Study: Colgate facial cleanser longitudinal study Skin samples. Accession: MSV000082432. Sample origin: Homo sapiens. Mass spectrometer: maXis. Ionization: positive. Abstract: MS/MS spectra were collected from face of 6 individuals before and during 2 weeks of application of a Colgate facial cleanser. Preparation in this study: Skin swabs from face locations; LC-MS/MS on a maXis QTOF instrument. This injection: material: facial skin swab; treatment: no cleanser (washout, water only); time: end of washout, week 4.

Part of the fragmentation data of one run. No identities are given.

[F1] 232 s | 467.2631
467.265 100 | 465.247 45 |
251.118 34 | 307.154 16 |
193.121 14 | 153.089 13 |
123.049 12 | 291.135 12 |
465.317 12 | 431.237 11 |
225.117 11 | 251.163 11 |
267.153 11 | 319.194 11

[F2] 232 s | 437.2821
435.231 100 | 435.268 59 |
419.266 31 | 192.080 22 |
335.141 18 | 245.133 17 |
278.146 17 | 213.123 16 |
251.105 16 | 415.208 15 |
253.011 15 | 258.089 15 |
419.303 15 | 235.109 14

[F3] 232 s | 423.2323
423.233 100 | 421.242 67 |
387.197 46 | 345.227 39 |
209.076 37 | 211.126 36 |
291.138 34 | 167.069 33 |
217.103 29 | 125.093 28 |
407.230 27 | 153.057 26 |
251.130 26 | 245.089 26

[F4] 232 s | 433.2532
225.112 100 | 431.229 92 |
202.064 84 | 397.281 84 |
304.120 78 | 380.221 75 |
398.223 75 | 212.100 74 |
257.151 72 | 227.122 71 |
183.102 67 | 363.173 67 |
187.081 66 | 175.067 65

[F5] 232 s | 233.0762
173.091 100 | 175.070 47 |
123.039 40 | 190.045 40 |
148.071 36 | 131.067 33 |
217.145 33 | 155.087 31

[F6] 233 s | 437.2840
435.246 100 | 435.264 93 |
435.211 72 | 419.260 32 |
336.176 27 | 401.232 21 |
390.190 20 | 166.086 20 |
391.189 19 | 137.062 19 |
168.119 19 | 199.112 17 |
201.092 17 | 227.177 17

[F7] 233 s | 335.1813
333.199 100 | 333.222 93 |
333.153 89 | 137.066 88 |
111.078 84 | 201.111 82 |
317.174 80 | 219.162 76 |
176.061 73 | 259.127 73 |
319.181 71 | 167.060 70 |
255.180 69 | 235.138 67

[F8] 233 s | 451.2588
251.163 100 | 449.251 92 |
183.109 22 | 252.172 19 |
309.171 16 | 265.146 16 |
375.223 15 | 433.250 15 |
246.202 14 | 351.224 14 |
185.114 13 | 327.168 13 |
400.226 13 | 136.059 12

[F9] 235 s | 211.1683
175.144 100 | 135.115 68 |
193.156 54 | 133.099 36 |
107.082 34 | 178.055 31 |
149.061 28 | 115.078 21 |
113.960 21 | 123.114 19 |
95.083 18 | 153.084 18 |
99.044 17 | 120.094 16

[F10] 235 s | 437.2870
437.286 100 | 435.268 30 |
435.229 24 | 251.181 8 |
341.138 6 | 417.240 6 |
193.053 6 | 179.099 6 |
420.260 6 | 261.143 5 |
322.157 5 | 289.225 5 |
335.238 5 | 377.238 5

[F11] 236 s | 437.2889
437.291 100 | 435.224 50 |
435.259 31 | 419.242 18 |
435.173 12 | 225.182 11 |
187.116 11 | 321.169 10 |
177.064 10 | 419.161 9 |
195.094 9 | 235.127 9 |
192.083 9 | 219.135 8

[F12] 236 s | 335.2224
333.218 100 | 183.141 91 |
128.049 83 | 277.167 68 |
93.064 66 | 317.201 66 |
189.100 64 | 208.147 64 |
167.069 63 | 167.118 62 |
333.152 59 | 126.110 54 |
319.154 53 | 313.083 51

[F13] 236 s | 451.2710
449.249 100 | 265.138 25 |
184.063 18 | 209.117 16 |
431.241 16 | 287.178 15 |
166.084 15 | 391.220 15 |
117.070 14 | 210.066 14 |
449.156 14 | 417.211 14 |
210.118 14 | 401.236 13

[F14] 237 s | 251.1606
161.049 100 | 235.240 96 |
233.152 89 | 134.976 85 |
164.120 78 | 137.124 69 |
157.065 68

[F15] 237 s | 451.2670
451.270 100 | 449.247 74 |
433.276 17 | 251.122 13 |
333.186 11 | 107.088 11 |
263.115 11 | 249.144 10 |
448.300 9 | 225.112 9 |
351.155 9 | 189.144 9 |
291.136 9 | 160.128 8

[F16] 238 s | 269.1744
269.171 100 | 177.122 27 |
159.117 27 | 121.104 13 |
195.139 12 | 95.087 11 |
149.132 10 | 267.158 9 |
191.041 8 | 107.082 7 |
259.123 7 | 111.114 7 |
123.113 6 | 93.067 6

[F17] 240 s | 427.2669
427.266 100 | 425.222 17 |
425.206 15 | 167.103 13 |
425.261 10 | 109.061 10 |
324.130 9 | 179.105 9 |
147.124 9 | 380.154 9 |
305.149 9 | 289.217 8 |
155.103 8 | 409.253 8

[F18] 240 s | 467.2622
467.261 100 | 251.126 92 |
465.256 59 | 265.139 19 |
127.083 15 | 211.097 15 |
229.077 13 | 447.284 12 |
252.125 12 | 101.062 12 |
451.273 11 | 431.252 11 |
465.155 11 | 144.123 11

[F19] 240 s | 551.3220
549.319 100 | 549.260 60 |
267.154 43 | 507.275 40 |
114.084 33 | 165.089 33 |
335.196 33 | 184.060 31 |
243.138 31 | 250.986 31 |
222.025 30 | 121.097 29 |
207.166 29 | 549.162 29

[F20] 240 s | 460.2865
427.265 100 | 233.071 96 |
227.125 94 | 274.188 87 |
225.085 79 | 261.134 79 |
263.121 79 | 381.222 79 |
422.256 79 | 419.206 78 |
289.110 77 | 367.121 76 |
213.119 72 | 99.045 71

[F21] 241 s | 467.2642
467.267 100 | 251.130 29 |
465.248 24 | 465.294 20 |
233.114 19 | 449.264 18 |
351.195 16 | 221.093 11 |
176.124 10 | 349.159 9 |
206.112 9 | 199.164 8 |
139.035 7 | 147.123 7

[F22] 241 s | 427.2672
192.082 100 | 167.113 83 |
175.144 78 | 99.064 56 |
227.174 51 | 317.207 51 |
191.096 50 | 158.970 50 |
310.129 48 | 141.084 47 |
175.092 47 | 123.094 47 |
143.120 47 | 172.088 47

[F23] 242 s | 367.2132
365.188 100 | 365.138 95 |
365.220 86 | 187.111 47 |
347.186 42 | 351.211 41 |
156.077 38 | 267.185 37 |
213.162 35 | 349.183 34 |
253.113 33 | 153.090 33 |
175.111 33 | 297.114 32

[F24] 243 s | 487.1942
325.148 100 | 326.143 40 |
177.052 19 | 261.109 19 |
178.064 10 | 179.066 9 |
245.072 7 | 327.130 7 |
107.057 6 | 246.106 5 |
189.106 5 | 451.269 5 |
149.053 5 | 186.095 5

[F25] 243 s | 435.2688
435.270 100 | 401.233 9 |
433.231 8 | 335.182 6 |
433.179 5 | 321.169 4 |
417.261 4 | 125.055 4 |
213.112 4 | 375.214 4 |
389.175 4 | 253.086 4 |
245.146 3 | 139.069 3

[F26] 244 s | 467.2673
467.268 100 | 251.122 45 |
449.263 18 | 252.128 15 |
465.245 14 | 465.281 13 |
223.088 11 | 121.037 8 |
309.172 8 | 295.160 8 |
291.152 8 | 293.128 7 |
166.095 7 | 328.186 6

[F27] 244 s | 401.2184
189.111 100 | 399.167 82 |
383.205 79 | 299.179 73 |
181.094 68 | 181.067 67 |
301.175 66 | 292.125 65 |
365.227 65 | 320.116 64 |
141.090 63 | 123.038 58 |
345.083 57 | 125.093 56

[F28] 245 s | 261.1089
261.106 100 | 245.156 22 |
97.092 4 | 217.187 4 |
226.180 3 | 180.114 3 |
147.103 3 | 107.077 3 |
137.091 2 | 163.139 2 |
199.161 2 | 243.143 2

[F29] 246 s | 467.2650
467.266 100 | 465.259 34 |
449.264 24 | 191.114 21 |
251.124 21 | 465.320 18 |
99.043 17 | 265.151 16 |
270.096 12 | 293.134 12 |
351.175 12 | 146.062 11 |
193.126 11 | 239.173 10

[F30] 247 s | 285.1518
283.216 100 | 243.225 94 |
173.150 92 | 237.032 90 |
255.114 90 | 123.110 85 |
229.155 85 | 95.047 83 |
127.070 79 | 277.111 79 |
185.110 77 | 199.171 76 |
275.258 76 | 225.204 75
